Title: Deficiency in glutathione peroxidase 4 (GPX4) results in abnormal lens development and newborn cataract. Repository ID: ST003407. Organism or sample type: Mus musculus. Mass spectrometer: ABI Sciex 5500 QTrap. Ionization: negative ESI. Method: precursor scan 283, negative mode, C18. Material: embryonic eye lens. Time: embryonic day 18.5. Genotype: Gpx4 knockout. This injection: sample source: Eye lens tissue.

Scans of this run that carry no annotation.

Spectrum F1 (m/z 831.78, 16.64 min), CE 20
310.33 (11), 450.04 (15), 543.89 (13), 587.92 (13), 601.95 (10), 691.86 (12), 713.95 (10), 771.48 (100), 772.48 (9), 831.92 (21)

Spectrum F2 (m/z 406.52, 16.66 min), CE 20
255.06 (17), 303.04 (40), 306.96 (32), 318.96 (81), 321.03 (19), 327.00 (36), 346.96 (100), 361.06 (16), 366.96 (83), 386.99 (60)

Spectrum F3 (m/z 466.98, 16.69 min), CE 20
303.01 (26), 343.03 (34), 347.00 (24), 366.97 (24), 386.99 (28), 406.98 (33), 426.93 (54), 446.94 (47), 466.95 (100), 467.33 (31)

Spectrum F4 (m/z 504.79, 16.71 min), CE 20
340.98 (42), 360.93 (31), 380.98 (27), 396.97 (15), 404.98 (23), 424.89 (25), 444.93 (28), 464.89 (33), 484.94 (41), 504.95 (100)

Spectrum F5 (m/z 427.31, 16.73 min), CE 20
323.00 (12), 327.08 (17), 342.96 (10), 346.97 (32), 359.02 (10), 366.98 (48), 386.94 (42), 406.96 (31), 426.96 (100), 427.28 (13)

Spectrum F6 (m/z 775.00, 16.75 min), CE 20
311.00 (29), 511.05 (28), 531.01 (50), 548.96 (30), 588.86 (36), 610.86 (28), 654.99 (32), 674.96 (31), 754.85 (56), 774.86 (100)

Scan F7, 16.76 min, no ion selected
402.50 (100)

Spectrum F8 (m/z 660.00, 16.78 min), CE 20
320.29 (40), 349.99 (38), 367.95 (38), 495.94 (41), 539.92 (35), 559.95 (47), 599.97 (74), 619.89 (88), 639.87 (37), 659.94 (100)

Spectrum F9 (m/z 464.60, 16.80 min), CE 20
301.01 (31), 316.98 (20), 320.99 (27), 341.01 (15), 364.99 (28), 384.95 (18), 404.93 (28), 424.92 (29), 444.91 (33), 464.93 (100)

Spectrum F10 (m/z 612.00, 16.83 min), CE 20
407.96 (19), 427.91 (21), 447.94 (15), 465.89 (18), 511.90 (18), 531.96 (27), 551.95 (37), 571.93 (32), 592.00 (31), 611.95 (100)

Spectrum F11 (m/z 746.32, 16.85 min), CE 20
323.03 (100), 337.05 (46), 444.30 (58), 472.00 (52), 479.03 (88), 499.20 (63), 542.96 (54), 582.95 (69), 601.99 (75), 745.98 (54)

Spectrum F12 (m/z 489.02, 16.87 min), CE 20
324.98 (23), 343.04 (22), 344.98 (23), 368.98 (21), 380.95 (25), 408.94 (40), 428.94 (45), 448.95 (42), 468.91 (61), 488.96 (100)

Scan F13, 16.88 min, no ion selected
415.62 (88), 447.50 (100), 605.71 (19)

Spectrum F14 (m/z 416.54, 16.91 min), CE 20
272.98 (13), 309.01 (15), 313.04 (16), 317.01 (19), 332.97 (12), 336.96 (25), 356.97 (53), 376.96 (41), 396.94 (37), 416.94 (100)

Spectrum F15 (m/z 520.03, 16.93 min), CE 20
336.01 (32), 355.99 (40), 399.97 (26), 419.90 (38), 439.98 (34), 459.95 (51), 474.24 (47), 479.95 (38), 499.96 (27), 519.95 (100)

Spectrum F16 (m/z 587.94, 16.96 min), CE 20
325.14 (24), 421.93 (20), 447.92 (22), 483.91 (20), 487.93 (21), 507.96 (54), 527.93 (29), 547.92 (27), 567.93 (44), 587.97 (100)

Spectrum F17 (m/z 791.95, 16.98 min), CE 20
493.30 (63), 568.04 (72), 607.93 (80), 627.86 (59), 671.87 (56), 731.44 (98), 731.89 (67), 751.90 (78), 791.93 (100), 792.28 (77)

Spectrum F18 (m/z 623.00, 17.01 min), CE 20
329.02 (43), 353.03 (31), 359.01 (27), 398.92 (48), 458.90 (30), 460.95 (36), 478.89 (27), 577.23 (37), 602.92 (37), 622.94 (100)

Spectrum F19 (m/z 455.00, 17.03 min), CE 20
311.01 (62), 329.01 (17), 330.98 (37), 350.98 (33), 374.96 (34), 394.93 (34), 409.17 (18), 414.90 (29), 434.94 (39), 454.96 (100)

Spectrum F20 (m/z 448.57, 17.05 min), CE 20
261.00 (18), 277.10 (22), 302.92 (20), 305.02 (51), 325.01 (34), 368.94 (33), 388.94 (28), 408.93 (26), 428.96 (40), 448.92 (100)

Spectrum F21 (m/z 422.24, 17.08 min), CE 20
305.91 (37), 314.00 (30), 338.90 (23), 340.80 (26), 361.94 (47), 401.84 (80), 402.79 (67), 403.81 (35), 404.75 (59), 421.95 (100)

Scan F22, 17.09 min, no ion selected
455.50 (100)

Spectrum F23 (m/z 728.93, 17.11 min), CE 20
380.97 (43), 388.97 (36), 416.93 (43), 452.93 (48), 500.87 (48), 626.71 (36), 668.65 (79), 670.63 (51), 708.56 (100), 728.88 (57)

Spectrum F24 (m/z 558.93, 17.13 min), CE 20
360.86 (6), 370.97 (6), 394.96 (7), 498.66 (6), 520.70 (9), 522.64 (5), 538.65 (6), 538.90 (5), 540.72 (22), 558.70 (100)

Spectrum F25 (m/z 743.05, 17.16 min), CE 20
360.97 (19), 403.03 (25), 426.95 (18), 474.99 (19), 560.86 (19), 664.58 (100), 665.56 (22), 666.57 (91), 668.65 (25), 722.59 (43)

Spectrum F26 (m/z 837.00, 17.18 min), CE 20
329.22 (61), 361.01 (69), 368.94 (55), 484.95 (71), 500.85 (100), 508.91 (78), 568.95 (92), 604.99 (71), 818.48 (92), 836.84 (100)

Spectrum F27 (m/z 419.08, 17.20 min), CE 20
100.95 (17), 242.99 (4), 294.96 (4), 356.99 (5), 358.88 (22), 359.33 (4), 380.83 (9), 398.92 (25), 400.82 (16), 418.73 (100)

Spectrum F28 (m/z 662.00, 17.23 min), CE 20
361.94 (39), 374.00 (40), 499.65 (45), 587.60 (64), 603.70 (62), 605.65 (100), 621.88 (46), 623.62 (71), 641.63 (76), 661.83 (39)

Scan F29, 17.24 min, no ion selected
448.00 (100)

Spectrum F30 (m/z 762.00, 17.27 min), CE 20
359.91 (63), 367.94 (40), 403.95 (42), 410.01 (44), 421.95 (100), 438.14 (42), 497.98 (56), 505.02 (37), 537.89 (60), 741.94 (42)

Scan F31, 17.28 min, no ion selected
789.60 (100)

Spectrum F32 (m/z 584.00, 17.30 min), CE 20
359.92 (33), 375.99 (42), 382.06 (42), 399.83 (28), 415.83 (17), 423.91 (28), 485.88 (39), 517.96 (22), 563.88 (33), 583.95 (100)

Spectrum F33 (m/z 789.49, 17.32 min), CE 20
283.28 (100), 284.29 (35), 417.15 (40), 418.15 (41), 419.16 (29), 420.17 (56), 436.17 (21), 437.22 (50), 438.19 (29), 702.39 (34)

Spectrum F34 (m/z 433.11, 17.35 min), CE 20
289.01 (24), 308.98 (40), 329.04 (27), 353.00 (27), 368.95 (24), 372.95 (29), 392.94 (34), 412.91 (48), 414.75 (76), 432.92 (100)

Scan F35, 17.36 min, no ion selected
475.75 (100)

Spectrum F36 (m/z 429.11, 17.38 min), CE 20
305.04 (20), 324.92 (25), 328.96 (12), 339.12 (12), 348.95 (15), 368.91 (22), 388.96 (30), 408.95 (29), 410.91 (24), 428.95 (100)

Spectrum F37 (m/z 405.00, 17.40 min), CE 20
186.11 (15), 186.27 (28), 241.09 (16), 260.97 (19), 316.99 (23), 345.04 (34), 360.92 (15), 364.97 (48), 384.92 (34), 404.95 (100)

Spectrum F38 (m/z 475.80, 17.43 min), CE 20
324.00 (14), 339.80 (18), 351.97 (14), 355.94 (17), 375.94 (18), 383.83 (29), 415.95 (33), 435.95 (38), 455.92 (22), 475.98 (100)

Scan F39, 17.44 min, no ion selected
465.40 (100)

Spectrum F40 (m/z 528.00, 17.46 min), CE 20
205.00 (54), 231.03 (31), 298.20 (30), 336.01 (43), 355.01 (28), 357.95 (46), 364.06 (52), 389.91 (44), 413.89 (57), 527.95 (100)

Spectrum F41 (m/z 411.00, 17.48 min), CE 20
286.94 (10), 305.06 (10), 307.02 (13), 330.96 (19), 350.95 (19), 371.03 (22), 372.99 (9), 390.91 (24), 393.05 (12), 410.92 (100)

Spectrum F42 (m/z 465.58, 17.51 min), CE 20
302.03 (46), 318.02 (18), 342.10 (18), 361.95 (44), 378.02 (26), 419.95 (19), 425.99 (28), 445.95 (21), 465.43 (34), 465.89 (100)

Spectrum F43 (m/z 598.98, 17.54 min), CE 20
386.91 (33), 395.04 (28), 414.95 (34), 454.91 (37), 475.00 (29), 478.89 (30), 488.87 (28), 559.04 (38), 578.93 (35), 598.91 (100)

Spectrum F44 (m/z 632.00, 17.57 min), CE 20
339.94 (38), 355.03 (24), 448.00 (26), 467.90 (35), 507.98 (23), 527.90 (22), 571.95 (22), 591.90 (54), 611.92 (35), 631.91 (100)

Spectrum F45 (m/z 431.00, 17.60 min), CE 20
286.98 (13), 307.00 (39), 326.99 (19), 346.95 (11), 350.98 (18), 370.95 (21), 390.96 (32), 410.94 (21), 412.75 (100), 430.92 (78)

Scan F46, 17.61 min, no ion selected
428.83 (100)

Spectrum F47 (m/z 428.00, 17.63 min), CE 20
143.02 (21), 153.00 (18), 169.03 (46), 170.99 (48), 256.05 (15), 355.78 (14), 363.93 (11), 384.10 (13), 387.99 (49), 427.92 (100)

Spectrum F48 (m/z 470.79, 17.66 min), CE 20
306.99 (35), 345.01 (14), 353.82 (23), 366.95 (34), 386.94 (16), 390.97 (25), 402.91 (17), 430.90 (17), 450.88 (21), 470.92 (100)

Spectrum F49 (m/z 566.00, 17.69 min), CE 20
354.00 (15), 372.02 (16), 373.95 (15), 382.00 (16), 397.90 (16), 401.98 (19), 403.95 (24), 461.94 (15), 545.91 (29), 565.93 (100)

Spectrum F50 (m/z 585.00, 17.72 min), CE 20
344.95 (29), 352.94 (30), 356.97 (16), 375.02 (18), 392.91 (16), 401.04 (32), 402.95 (15), 440.90 (36), 504.99 (18), 584.94 (100)

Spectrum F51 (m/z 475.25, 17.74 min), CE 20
214.19 (19), 311.02 (29), 326.96 (22), 330.98 (29), 350.99 (23), 394.92 (23), 414.94 (29), 434.94 (22), 455.03 (22), 474.98 (100)

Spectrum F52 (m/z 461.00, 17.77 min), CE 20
317.02 (16), 320.95 (11), 356.96 (12), 360.94 (20), 376.98 (21), 381.01 (13), 400.93 (10), 421.00 (24), 440.93 (16), 460.92 (100)

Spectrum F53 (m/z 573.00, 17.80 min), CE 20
341.16 (19), 361.01 (30), 379.01 (29), 408.97 (44), 429.04 (32), 448.96 (20), 533.05 (19), 552.88 (20), 555.04 (26), 572.90 (100)

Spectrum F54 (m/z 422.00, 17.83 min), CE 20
185.13 (10), 248.98 (17), 317.94 (21), 342.01 (21), 355.96 (18), 361.95 (26), 375.83 (20), 381.93 (27), 401.97 (29), 421.96 (100)

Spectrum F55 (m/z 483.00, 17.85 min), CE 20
299.02 (18), 310.99 (23), 318.98 (44), 338.95 (53), 358.99 (40), 422.91 (22), 436.72 (19), 442.95 (28), 462.97 (37), 482.93 (100)

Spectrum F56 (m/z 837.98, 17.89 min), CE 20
315.99 (41), 342.98 (10), 364.05 (44), 439.04 (10), 480.90 (23), 571.86 (41), 617.87 (36), 653.89 (23), 723.60 (46), 837.80 (100)

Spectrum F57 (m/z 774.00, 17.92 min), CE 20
436.87 (73), 448.23 (59), 490.00 (68), 529.88 (88), 569.95 (54), 589.93 (78), 675.87 (80), 713.93 (78), 753.96 (98), 773.85 (100)

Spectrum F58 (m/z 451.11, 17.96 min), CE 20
304.99 (21), 307.02 (48), 326.98 (33), 331.01 (28), 346.95 (21), 390.95 (28), 410.93 (23), 414.76 (19), 430.95 (36), 450.92 (100)

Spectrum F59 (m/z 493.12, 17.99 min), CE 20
308.99 (17), 329.00 (26), 348.98 (32), 368.95 (20), 392.93 (18), 412.95 (21), 432.93 (18), 452.99 (23), 472.95 (40), 492.94 (100)

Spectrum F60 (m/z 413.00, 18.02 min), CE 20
268.99 (8), 308.99 (10), 312.95 (9), 328.97 (8), 332.97 (12), 353.00 (24), 372.94 (23), 392.95 (17), 394.89 (14), 412.86 (100)

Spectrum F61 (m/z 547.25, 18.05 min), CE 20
315.00 (22), 343.01 (29), 362.99 (45), 382.95 (39), 402.95 (36), 422.91 (26), 426.90 (22), 486.90 (37), 526.94 (26), 546.95 (100)
